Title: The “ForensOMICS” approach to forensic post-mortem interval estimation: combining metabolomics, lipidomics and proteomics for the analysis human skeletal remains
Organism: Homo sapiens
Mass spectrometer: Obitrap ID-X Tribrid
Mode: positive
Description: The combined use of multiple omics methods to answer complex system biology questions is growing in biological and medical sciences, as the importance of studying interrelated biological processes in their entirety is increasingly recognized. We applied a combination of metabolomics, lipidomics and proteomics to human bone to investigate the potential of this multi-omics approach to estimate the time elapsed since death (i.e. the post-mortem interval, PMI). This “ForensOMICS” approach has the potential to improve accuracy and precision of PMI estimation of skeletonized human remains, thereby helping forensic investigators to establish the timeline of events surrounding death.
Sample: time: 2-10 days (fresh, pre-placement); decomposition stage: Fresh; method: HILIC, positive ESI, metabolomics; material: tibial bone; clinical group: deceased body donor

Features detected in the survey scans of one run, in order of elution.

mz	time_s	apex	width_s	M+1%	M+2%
580.4276	359	1.5e5	7	-	-
292.1257	359	1.4e5	6	-	-
130.0493	359	1.3e5	6	-	-
902.1241	359	1.2e5	9	-	-
491.8744	359	1.2e5	24	-	-
861.6674	359	1.2e5	6	-	-
638.9710	359	1.1e5	8	-	-
563.7357	359	1.1e5	9	-	-
223.0681	359	1.1e5	8	-	-
270.1439	359	1.0e5	9	-	-
176.1023	359	1.0e5	6	-	-
497.2821	359	9.7e4	2	-	-
651.1191	359	8.3e4	5	105	-
539.7164	359	7.7e4	7	-	-
637.1116	359	7.5e4	4	-	-
202.1066	359	7.3e4	5	-	-
514.3887	359	7.2e4	16	-	-
307.1366	359	6.0e4	9	-	-
173.4605	359	1.8e5	4	-	-
325.0371	359	9.0e4	8	-	-
156.1013	359	7.5e4	11	-	-
386.1318	359	6.7e4	8	-	-
194.1280	359	5.8e4	6	-	-
294.1050	360	2.4e5	8	13	-
308.1206	361	9.2e4	6	-	-
286.1388	362	1.6e5	7	-	-
813.5707	362	3.6e5	10	-	-
272.1231	362	2.7e5	9	16	-
608.3833	362	2.4e5	60	-	-
792.5602	362	2.2e5	10	-	-
646.4670	362	1.9e5	27	-	-
668.4801	362	1.6e5	11	-	-
611.0514	362	1.6e5	3	-	-
433.2827	362	1.5e5	7	-	-
836.5865	362	1.4e5	3	-	-
621.7684	362	1.4e5	6	-	-
821.5680	362	1.4e5	33	96	-
901.6222	362	1.4e5	14	-	-
197.0914	362	1.3e5	7	-	-
240.1010	362	1.3e5	6	-	-
682.9968	362	1.2e5	36	-	-
577.8664	362	1.1e5	3	52	-
688.4327	362	1.1e5	6	-	-
607.4279	362	1.0e5	14	-	-
843.5806	362	1.0e5	27	68	-
508.4558	362	9.8e4	8	-	-
583.0736	362	9.0e4	6	-	-
467.8017	362	8.8e4	3	-	-
735.0210	362	8.7e4	5	-	-
793.0616	362	8.5e4	6	-	-
416.2848	362	8.4e4	5	-	-
371.2270	362	8.2e4	6	-	-
472.2506	362	8.1e4	6	-	-
887.6072	362	7.7e4	9	-	-
323.1317	362	7.7e4	7	-	-
572.9318	362	7.6e4	3	-	-
866.0948	362	7.5e4	10	-	-
798.4985	362	7.5e4	10	-	-
327.1653	362	7.4e4	8	-	-
524.4507	362	7.3e4	28	-	-
690.9938	362	7.2e4	3	-	-
333.1146	362	7.2e4	6	-	-
525.2869	362	6.9e4	3	-	-
394.3518	362	6.9e4	16	-	-
511.8279	362	6.9e4	14	-	-
909.6198	362	5.9e4	11	77	-
231.1695	364	1.5e5	8	-	-
104.1065	364	4.1e5	3	-	-
154.1082	364	2.3e5	6	-	-
173.4625	366	1.2e5	6	-	-
130.1020	366	2.2e5	8	-	-
201.0975	367	1.5e5	4	-	-
643.4040	368	3.7e5	44	-	-
151.0860	368	3.5e5	6	9	-
144.9816	368	2.9e5	88	-	-
858.0985	368	2.6e5	5	-	-
131.0940	368	2.5e5	7	-	-
239.1018	368	2.3e5	10	-	-
252.0946	368	2.0e5	7	-	-
304.2988	368	1.9e5	27	34	-
880.1109	368	1.8e5	5	-	-
624.4540	368	1.7e5	9	-	-
384.1874	368	1.7e5	6	-	-
477.3087	368	1.6e5	12	-	-
727.0234	368	1.5e5	3	-	-
640.7372	368	1.3e5	4	-	-
844.0828	368	1.2e5	6	-	-
593.0865	368	1.1e5	7	-	-
148.1074	368	1.1e5	6	-	-
479.6422	368	1.0e5	5	-	-
616.9579	368	1.0e5	9	-	-
426.2341	368	9.2e4	8	-	-
228.1698	368	8.8e4	6	-	-
612.7589	368	8.4e4	14	-	-
211.1070	368	8.2e4	14	-	-
401.7630	368	7.8e4	8	-	-
670.0874	368	7.1e4	5	-	-
569.0677	368	6.6e4	8	-	-
346.2765	368	6.5e4	3	-	-
598.4185	368	6.3e4	6	-	-
